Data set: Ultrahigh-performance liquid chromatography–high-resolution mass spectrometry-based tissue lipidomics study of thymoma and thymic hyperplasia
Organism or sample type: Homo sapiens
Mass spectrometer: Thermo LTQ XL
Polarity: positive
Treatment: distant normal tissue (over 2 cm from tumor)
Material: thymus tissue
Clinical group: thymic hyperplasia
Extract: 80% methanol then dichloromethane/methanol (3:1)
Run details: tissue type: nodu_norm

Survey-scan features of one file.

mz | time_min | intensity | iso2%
841.668 | 16.44 | 2.3e4 | 26
820.785 | 16.44 | 1.2e4 | -
1142.364 | 16.44 | 8.6e3 | -
847.795 | 16.46 | 1.6e4 | -
1187.051 | 16.46 | 9.2e3 | -
1145.364 | 16.46 | 6.9e3 | -
1143.368 | 16.47 | 1.1e4 | -
211.692 | 16.47 | 7.5e3 | -
823.746 | 16.49 | 3.6e4 | -
769.710 | 16.49 | 2.6e4 | -
926.843 | 16.49 | 1.5e4 | -
429.497 | 16.49 | 1.3e4 | -
198.193 | 16.49 | 6.4e3 | -
855.742 | 16.50 | 1.5e4 | 32
338.330 | 16.50 | 1.5e4 | -
942.811 | 16.50 | 1.4e4 | -
847.714 | 16.50 | 1.2e4 | -
894.811 | 16.50 | 1.0e4 | -
224.950 | 16.50 | 7.5e3 | -
1188.057 | 16.50 | 6.8e3 | -
200.152 | 16.50 | 4.6e3 | -
161.071 | 16.50 | 4.2e3 | -
198.273 | 16.52 | 3.6e4 | -
949.802 | 16.52 | 2.8e4 | -
873.832 | 16.52 | 2.5e4 | -
218.196 | 16.52 | 2.5e4 | -
384.334 | 16.52 | 2.2e4 | -
846.798 | 16.52 | 2.1e4 | -
200.148 | 16.52 | 1.6e4 | -
224.699 | 16.52 | 1.4e4 | -
218.446 | 16.52 | 1.3e4 | -
384.365 | 16.52 | 1.3e4 | -
273.494 | 16.52 | 1.2e4 | -
966.366 | 16.52 | 1.1e4 | -
957.866 | 16.52 | 1.1e4 | -
1144.363 | 16.52 | 1.0e4 | -
956.863 | 16.52 | 8.6e3 | -
1043.836 | 16.52 | 8.4e3 | -
881.757 | 16.52 | 8.2e3 | -
242.175 | 16.52 | 7.6e3 | -
618.475 | 16.52 | 7.5e3 | -
851.779 | 16.52 | 7.2e3 | -
315.551 | 16.52 | 5.3e3 | -
283.839 | 16.52 | 5.2e3 | -
256.176 | 16.52 | 4.6e3 | -
898.755 | 16.53 | 4.4e4 | -
872.707 | 16.53 | 4.0e4 | -
903.808 | 16.53 | 3.2e4 | -
102.981 | 16.53 | 3.1e4 | -
384.337 | 16.53 | 2.7e4 | -
898.719 | 16.53 | 2.4e4 | -
872.879 | 16.53 | 2.3e4 | -
873.853 | 16.53 | 2.0e4 | -
916.795 | 16.53 | 2.0e4 | -
872.681 | 16.53 | 1.9e4 | -
898.867 | 16.53 | 1.8e4 | -
914.791 | 16.53 | 1.4e4 | -
898.690 | 16.53 | 1.0e4 | -
921.828 | 16.53 | 9.8e3 | -
195.123 | 16.53 | 7.1e3 | -
873.629 | 16.53 | 5.5e3 | -
955.849 | 16.53 | 4.7e3 | -
200.140 | 16.53 | 4.3e3 | -
283.283 | 16.55 | 9.1e3 | -
898.680 | 16.55 | 5.9e3 | -
929.822 | 16.56 | 1.5e4 | -
429.491 | 16.56 | 1.3e4 | -
833.744 | 16.56 | 1.1e4 | -
904.763 | 16.56 | 1.0e4 | -
966.350 | 16.56 | 9.3e3 | -
275.278 | 16.56 | 7.7e3 | -
618.465 | 16.56 | 7.3e3 | -
241.590 | 16.56 | 6.7e3 | -
287.074 | 16.56 | 6.5e3 | -
315.545 | 16.56 | 6.3e3 | -
312.017 | 16.56 | 5.8e3 | -
942.845 | 16.56 | 5.7e3 | -
873.692 | 16.58 | 1.2e4 | -
339.333 | 16.58 | 8.1e3 | -
810.743 | 16.59 | 1.3e4 | -
898.702 | 16.59 | 1.1e4 | -
873.833 | 16.59 | 9.1e3 | -
384.328 | 16.59 | 8.8e3 | -
940.804 | 16.59 | 4.9e3 | -
423.306 | 16.59 | 4.7e3 | -
265.144 | 16.59 | 4.3e3 | -
129.102 | 16.59 | 3.5e3 | -
134.987 | 16.61 | 6.7e3 | -
380.316 | 16.61 | 5.6e3 | -
389.396 | 16.61 | 3.2e3 | -
914.815 | 16.62 | 2.5e4 | -
198.270 | 16.62 | 2.2e4 | -
976.831 | 16.62 | 8.9e3 | -
940.830 | 16.62 | 8.7e3 | -
429.372 | 16.62 | 8.7e3 | -
881.699 | 16.62 | 6.6e3 | -
455.420 | 16.62 | 5.5e3 | -
444.423 | 16.62 | 5.3e3 | -
384.312 | 16.62 | 5.1e3 | -
471.415 | 16.62 | 4.5e3 | -
237.112 | 16.62 | 4.2e3 | -
334.112 | 16.62 | 3.4e3 | -
144.065 | 16.62 | 3.1e3 | -
912.799 | 16.64 | 1.5e4 | -
865.725 | 16.64 | 6.0e3 | -
946.733 | 16.64 | 5.7e3 | -
163.133 | 16.64 | 3.6e3 | -
102.757 | 16.66 | 2.2e4 | -
102.869 | 16.66 | 9.0e3 | -
121.125 | 16.66 | 8.7e3 | -
141.113 | 16.66 | 7.2e3 | -
978.847 | 16.66 | 7.0e3 | -
384.383 | 16.66 | 5.7e3 | -
116.107 | 16.66 | 5.7e3 | -
393.291 | 16.66 | 5.7e3 | -
180.102 | 16.66 | 5.2e3 | -
434.323 | 16.66 | 4.6e3 | -
720.555 | 16.66 | 4.0e3 | -
272.938 | 16.66 | 3.7e3 | -
460.269 | 16.66 | 3.4e3 | -
930.758 | 16.67 | 9.3e3 | -
709.514 | 16.67 | 4.9e3 | -
330.264 | 16.67 | 4.2e3 | -
839.708 | 16.67 | 3.9e3 | -
945.731 | 16.69 | 9.5e3 | -
929.754 | 16.69 | 7.6e3 | -
401.374 | 16.69 | 4.0e3 | -
178.037 | 16.69 | 2.7e3 | -
324.217 | 16.70 | 1.0e4 | -
119.089 | 16.70 | 4.9e3 | -
827.710 | 16.72 | 2.3e4 | -
236.114 | 16.72 | 7.1e3 | -
864.797 | 16.72 | 5.2e3 | -
854.729 | 16.73 | 3.3e4 | -
869.701 | 16.73 | 2.9e4 | -
848.838 | 16.73 | 1.3e4 | -
843.684 | 16.73 | 1.1e4 | -
848.726 | 16.75 | 2.6e4 | -
848.865 | 16.75 | 1.2e4 | -
338.332 | 16.76 | 2.6e4 | -
918.809 | 16.76 | 2.3e4 | -
225.203 | 16.76 | 2.0e4 | -
273.494 | 16.76 | 1.7e4 | -
212.196 | 16.76 | 1.2e4 | -
338.319 | 16.76 | 1.1e4 | -
663.453 | 16.76 | 9.3e3 | -
221.916 | 16.76 | 8.5e3 | -
875.705 | 16.78 | 3.7e4 | -
200.143 | 16.78 | 3.3e4 | -
875.871 | 16.78 | 3.2e4 | -
849.803 | 16.78 | 2.9e4 | -
218.950 | 16.78 | 2.3e4 | -
901.743 | 16.78 | 2.0e4 | -
874.521 | 16.78 | 1.8e4 | -
874.544 | 16.78 | 1.8e4 | -
858.761 | 16.78 | 1.8e4 | -
931.839 | 16.78 | 1.7e4 | -
800.565 | 16.78 | 1.6e4 | -
875.049 | 16.78 | 1.5e4 | -
944.825 | 16.78 | 1.4e4 | -
618.461 | 16.78 | 1.4e4 | -
855.733 | 16.78 | 1.3e4 | -
384.370 | 16.78 | 1.2e4 | -
225.454 | 16.78 | 1.2e4 | -
218.825 | 16.78 | 1.1e4 | -
942.847 | 16.78 | 1.0e4 | -
857.772 | 16.78 | 9.6e3 | -
198.355 | 16.78 | 9.5e3 | -
793.087 | 16.78 | 8.4e3 | -
103.316 | 16.78 | 7.8e3 | -
524.622 | 16.78 | 7.5e3 | -
212.446 | 16.78 | 6.7e3 | -
384.356 | 16.79 | 2.3e4 | -
1046.857 | 16.79 | 1.0e4 | -
384.323 | 16.79 | 9.7e3 | -
198.194 | 16.79 | 9.4e3 | -
426.321 | 16.79 | 8.2e3 | -
200.150 | 16.79 | 7.1e3 | -
294.577 | 16.79 | 5.3e3 | -
575.450 | 16.79 | 5.1e3 | -
198.275 | 16.81 | 4.4e4 | -
874.570 | 16.81 | 2.1e4 | -
874.598 | 16.81 | 1.9e4 | -
917.810 | 16.81 | 1.3e4 | -
875.154 | 16.81 | 1.1e4 | -
130.086 | 16.81 | 8.5e3 | -
931.773 | 16.81 | 8.1e3 | -
1189.068 | 16.81 | 7.6e3 | -
874.987 | 16.82 | 2.1e4 | -
874.579 | 16.82 | 1.8e4 | -
822.733 | 16.82 | 1.5e4 | -
966.346 | 16.82 | 1.5e4 | -
875.019 | 16.82 | 1.5e4 | -
875.038 | 16.82 | 1.1e4 | -
856.775 | 16.82 | 8.9e3 | -
241.590 | 16.82 | 8.6e3 | -
945.830 | 16.82 | 7.8e3 | -
601.445 | 16.82 | 7.1e3 | -
200.145 | 16.84 | 3.2e4 | -
1045.852 | 16.84 | 1.3e4 | -
